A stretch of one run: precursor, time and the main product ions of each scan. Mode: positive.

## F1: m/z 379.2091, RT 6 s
214.953/100.0,256.965/26.8,172.942/22.9,258.953/16.8,232.965/16.8,257.001/11.7,149.023/10.8,276.961/8.4,274.975/8.0,275.009/7.7,319.004/7.3,379.212/6.9,154.933/6.4,196.943/5.3,98.976/4.6,258.977/4.2,318.965/3.0,336.979/2.6,256.874/2.5,198.962/2.5,260.956/2.5,188.893/2.4,274.932/2.3,257.974/2.3

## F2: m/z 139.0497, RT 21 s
121.033/100.0,93.040/57.7,66.032/14.8,95.056/11.4,80.944/5.6,68.047/4.0

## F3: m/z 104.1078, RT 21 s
60.080/100.0,58.065/76.0,59.073/8.4

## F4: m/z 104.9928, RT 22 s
64.018/100.0,104.993/38.0,61.086/13.1,59.071/10.1,60.082/8.0,58.068/5.3,59.081/2.3

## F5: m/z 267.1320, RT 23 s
267.130/100.0,250.104/25.7,150.978/24.3,207.014/8.4,185.095/8.0,149.018/7.6,184.091/6.1,125.020/4.6,184.985/4.2,206.984/4.0,185.056/3.7,96.922/2.7,163.106/2.6,207.103/2.0,191.039/1.9,168.957/1.8,156.042/1.7,82.945/0.6

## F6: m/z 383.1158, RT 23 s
136.940/100.0,300.947/70.8,218.943/61.1,284.973/47.4,202.969/40.7,120.966/12.6

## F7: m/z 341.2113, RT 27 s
341.208/100.0,176.875/23.8,323.199/23.0,259.072/19.6,259.128/19.6,280.954/11.7,177.067/11.0,181.106/10.6,281.175/10.2,160.901/9.7,281.138/9.5,155.087/8.7,259.104/8.4,136.940/8.2,117.077/7.5,239.137/6.7,305.211/6.1,129.075/5.9,281.000/5.8,179.084/5.8,167.088/5.6,165.067/5.6,225.165/5.2,176.069/5.2,221.130/5.2,207.014/5.0,84.080/4.8,187.107/4.8,177.011/4.6,161.093/4.4,281.161/4.4,157.068/4.4,114.893/4.2,141.068/4.1,242.997/4.1,241.120/4.1

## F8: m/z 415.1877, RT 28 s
415.192/100.0,316.920/40.4,136.940/36.0,218.944/23.7,234.916/20.2,355.132/4.6,317.049/3.3,355.033/2.9,397.188/2.7,355.188/2.6,332.903/2.5,333.101/2.1,251.032/1.7,332.958/1.7,333.049/1.4,397.128/1.2,168.948/1.2,380.215/1.2,355.065/1.2,150.977/1.1,326.238/1.1,302.142/1.1,104.992/0.9,235.010/0.9,397.149/0.9,202.965/0.9,357.208/0.9,333.135/0.8,320.216/0.8

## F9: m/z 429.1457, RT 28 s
429.145/100.0,369.080/12.5,166.952/5.0,287.101/4.9,325.034/4.3,347.186/4.0,346.924/2.8,242.955/2.0,411.202/2.0,204.975/1.9,346.985/1.8,330.953/1.8,249.037/1.6,265.115/1.3,265.028/1.3,376.191/1.3,369.205/1.3,347.124/1.2,203.011/1.2,244.965/1.0,201.087/0.9,330.988/0.9,331.078/0.9,301.170/0.9,202.966/0.8,260.928/0.8,259.009/0.8,248.965/0.8,120.967/0.7,96.928/0.6,286.987/0.6,287.133/0.6,283.110/0.6,119.084/0.5,262.918/0.5

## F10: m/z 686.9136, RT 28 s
425.130/100.0,686.914/90.8,425.144/82.6,627.156/69.4,522.924/47.5,627.099/34.7,427.133/28.6,425.181/28.6,276.896/23.0,424.929/14.3,413.174/14.1,136.940/12.2

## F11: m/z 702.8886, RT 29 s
425.127/100.0,425.148/60.6,276.892/30.1,463.103/29.2,112.895/4.8

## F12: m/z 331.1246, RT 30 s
271.102/100.0,104.993/82.3,331.124/51.8,296.230/12.1,278.221/12.0,156.111/2.5,166.950/2.4,171.100/2.3,289.114/2.2

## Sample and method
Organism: Rattus norvegicus
Method: reversed phase LC-QTOF
Material: plasma
Time: 52 weeks of diet
Treatment: ad libitum feeding
Feeding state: Fed
Genotype: low capacity runner
Data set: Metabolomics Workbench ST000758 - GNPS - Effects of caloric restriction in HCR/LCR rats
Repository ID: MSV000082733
